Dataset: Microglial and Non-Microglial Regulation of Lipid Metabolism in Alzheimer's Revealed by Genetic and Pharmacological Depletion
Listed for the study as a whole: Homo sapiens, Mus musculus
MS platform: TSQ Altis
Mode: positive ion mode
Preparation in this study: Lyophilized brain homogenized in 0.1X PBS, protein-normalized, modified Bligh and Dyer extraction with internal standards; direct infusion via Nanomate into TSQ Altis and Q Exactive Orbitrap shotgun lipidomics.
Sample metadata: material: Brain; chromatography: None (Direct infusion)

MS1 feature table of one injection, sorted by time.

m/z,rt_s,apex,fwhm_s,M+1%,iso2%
999.4,59,2.5e5,256,-,-
961.6,59,3.2e5,283,-,-
899.7,59,3.2e5,246,-,-
904.5,59,3.2e5,254,-,-
585.8,59,3.1e5,10,-,-
553.9,59,2.9e5,4,-,-
699.6,59,2.8e5,243,-,-
977.1,59,2.4e5,244,-,-
911.9,59,2.3e5,245,-,-
898.1,59,2.0e5,244,-,-
578.2,60,2.9e5,5,-,-
869.3,60,2.9e5,246,-,-
560.4,60,2.9e5,12,-,-
989.8,60,2.7e5,245,-,-
940.3,60,2.5e5,248,-,-
958.9,60,2.4e5,248,-,-
685.0,60,2.4e5,255,-,-
686.3,60,3.2e5,250,-,-
994.5,60,3.2e5,244,-,-
656.6,60,3.0e5,256,-,-
966.6,60,2.9e5,252,-,-
969.9,60,2.7e5,244,71,-
872.9,60,2.6e5,245,-,-
974.0,60,2.6e5,247,-,-
624.0,60,2.5e5,251,-,-
718.7,60,2.5e5,244,-,-
668.6,60,2.4e5,253,-,-
904.0,60,2.2e5,247,-,-
871.8,302,2.9e5,246,-,-
616.8,303,2.2e5,26,-,-
647.0,303,3.1e5,252,-,-
645.5,303,3.0e5,12,-,-
876.2,303,2.4e5,249,-,-
608.7,304,2.9e5,255,-,-
667.8,304,2.7e5,10,-,-
938.1,304,2.6e5,3,-,-
891.6,305,3.2e5,257,-,-
638.9,305,3.1e5,15,-,-
936.1,305,2.7e5,6,-,-
858.8,305,2.1e5,7,-,-
626.4,306,2.6e5,11,-,-
989.4,307,2.3e5,26,-,-
856.3,307,2.2e5,5,77,-
885.9,307,2.0e5,7,-,-
867.3,307,2.8e5,3,-,-
642.1,307,2.6e5,5,-,-
993.9,307,2.4e5,18,-,-
883.8,307,2.4e5,256,-,-
926.8,307,1.8e5,9,-,-
673.8,307,1.8e5,5,-,-
728.0,308,2.4e5,22,-,-
660.8,308,2.2e5,8,-,-
899.0,308,2.0e5,7,-,-
975.7,308,1.7e5,6,-,-
942.6,309,3.1e5,12,-,-
976.4,309,2.8e5,277,-,-
721.0,309,2.4e5,10,-,-
710.0,309,2.2e5,10,-,-
960.4,309,2.2e5,5,-,-
627.0,309,1.9e5,7,-,-
672.0,309,1.6e5,14,-,-
954.2,310,3.0e5,6,-,-
973.5,310,2.3e5,41,-,-
992.6,310,2.3e5,273,-,-
923.8,310,2.0e5,10,-,-
921.7,310,1.9e5,5,-,-
907.8,310,1.7e5,6,-,-
906.2,311,3.0e5,5,-,-
965.5,311,2.9e5,6,-,-
986.7,311,2.2e5,18,-,-
714.7,311,2.1e5,253,-,-
672.7,311,2.3e5,15,-,-
664.9,311,2.3e5,256,-,-
861.8,311,2.1e5,14,-,-
703.2,311,1.7e5,10,-,-
998.0,311,1.6e5,8,-,-
878.3,312,2.8e5,12,-,-
601.7,312,2.7e5,16,-,-
659.0,312,2.5e5,28,-,-
640.5,312,2.4e5,6,-,-
959.8,312,2.4e5,18,-,-
635.0,312,2.3e5,6,-,-
993.0,312,2.1e5,10,-,-
883.0,312,2.0e5,6,-,-
955.2,312,1.8e5,8,-,-
641.1,313,3.2e5,5,-,-
875.5,313,2.4e5,16,-,-
676.6,313,2.3e5,11,-,-
866.0,313,2.1e5,7,-,-
872.8,313,2.1e5,4,-,-
713.8,313,1.7e5,15,-,-
868.9,314,2.8e5,7,-,-
732.1,314,2.7e5,6,-,-
934.7,314,2.4e5,17,-,-
920.0,314,1.9e5,8,-,-
636.6,315,2.9e5,7,-,-
630.0,315,2.8e5,11,-,-
726.9,315,2.6e5,12,-,-
896.9,315,2.6e5,15,-,-
615.4,315,2.2e5,6,-,-
622.8,315,2.1e5,6,-,-
997.2,315,1.8e5,14,-,-
620.8,315,2.8e5,13,-,-
954.5,315,2.7e5,290,-,-
628.2,315,2.6e5,24,-,-
989.9,315,2.5e5,14,-,-
894.0,315,2.2e5,15,-,-
972.5,315,2.2e5,22,-,-
963.3,315,2.1e5,8,-,-
955.9,315,1.8e5,20,-,-
969.0,315,1.7e5,6,-,-
829.0,316,2.5e5,8,-,-
843.0,316,2.4e5,6,-,-
942.9,316,2.2e5,6,-,-
623.8,316,2.1e5,19,-,-
990.6,316,2.0e5,4,-,-
961.1,316,1.9e5,17,-,-
964.9,316,1.7e5,258,-,-
709.0,317,3.3e5,10,-,-
996.3,317,3.1e5,7,-,-
995.4,317,2.5e5,31,-,-
633.8,317,2.1e5,14,-,-
976.0,317,2.1e5,11,-,-
677.0,317,1.9e5,16,-,-
632.9,317,1.7e5,6,-,-
941.0,318,2.7e5,6,-,-
609.7,318,2.6e5,7,-,-
993.5,318,2.1e5,74,-,-
938.0,318,2.1e5,7,-,-
937.1,318,1.6e5,6,-,-
865.4,319,3.0e5,26,-,-
856.1,319,3.0e5,6,-,-
881.9,319,2.5e5,18,-,-
933.4,319,2.5e5,16,-,-
992.1,319,2.2e5,12,-,-
980.0,319,2.0e5,13,-,-
907.1,319,1.9e5,7,-,-
714.8,319,1.8e5,9,-,-
923.7,319,1.6e5,6,-,-
615.0,319,2.9e5,23,-,-
646.5,319,2.4e5,24,-,-
978.5,319,2.3e5,287,-,-
624.2,319,2.1e5,6,-,-
625.9,319,1.8e5,10,-,-
979.1,319,1.7e5,5,-,-
868.6,320,3.1e5,7,-,-
933.8,320,2.4e5,21,-,-
720.2,320,2.1e5,10,-,-
833.0,321,3.2e5,9,-,-
921.7,321,2.9e5,10,-,-
906.7,321,2.4e5,13,-,-
917.2,321,1.9e5,18,-,-
933.0,321,1.6e5,6,-,-
981.5,322,2.9e5,12,-,-
639.1,322,2.7e5,18,-,-
621.7,322,2.6e5,4,-,-
689.3,322,2.4e5,14,-,-
863.8,322,2.1e5,6,-,-
918.2,322,2.0e5,9,-,-
618.1,322,1.3e5,4,-,-
604.7,323,3.1e5,27,-,-
631.1,323,2.9e5,6,-,-
883.2,323,2.6e5,7,-,-
628.6,323,2.6e5,6,-,-
875.1,323,2.6e5,7,-,-
971.7,323,2.4e5,10,-,-
688.8,323,2.4e5,13,-,-
998.8,323,2.3e5,18,-,-
665.2,323,2.2e5,14,-,-
894.1,323,2.0e5,6,-,-
969.9,323,1.9e5,32,-,-
965.8,323,1.9e5,7,-,-
869.7,323,3.2e5,9,-,-
745.6,323,2.7e5,6,-,-
719.5,323,2.2e5,17,-,-
901.0,323,2.2e5,11,-,-
989.0,323,2.0e5,9,-,-
977.8,323,1.8e5,9,-,-
647.9,324,2.4e5,18,-,-
917.7,324,2.4e5,11,-,-
644.3,324,2.4e5,23,-,-
714.3,324,2.4e5,14,-,-
871.0,324,2.2e5,5,-,-
990.9,324,2.1e5,7,-,-
879.1,325,3.0e5,5,-,-
610.2,325,3.0e5,15,-,-
884.7,325,2.6e5,11,-,-
717.3,325,2.5e5,40,-,-
957.0,325,2.3e5,15,-,-
622.7,325,2.0e5,9,-,-
627.0,325,1.9e5,6,-,-
614.1,325,1.7e5,5,-,-
634.2,325,1.7e5,14,-,-
864.2,326,2.6e5,6,-,-
616.6,326,2.5e5,18,-,-
671.6,326,2.4e5,16,-,-
965.5,326,2.3e5,48,-,-
920.1,326,2.3e5,6,-,-
994.8,326,2.2e5,12,85,-
983.0,326,2.0e5,4,-,-
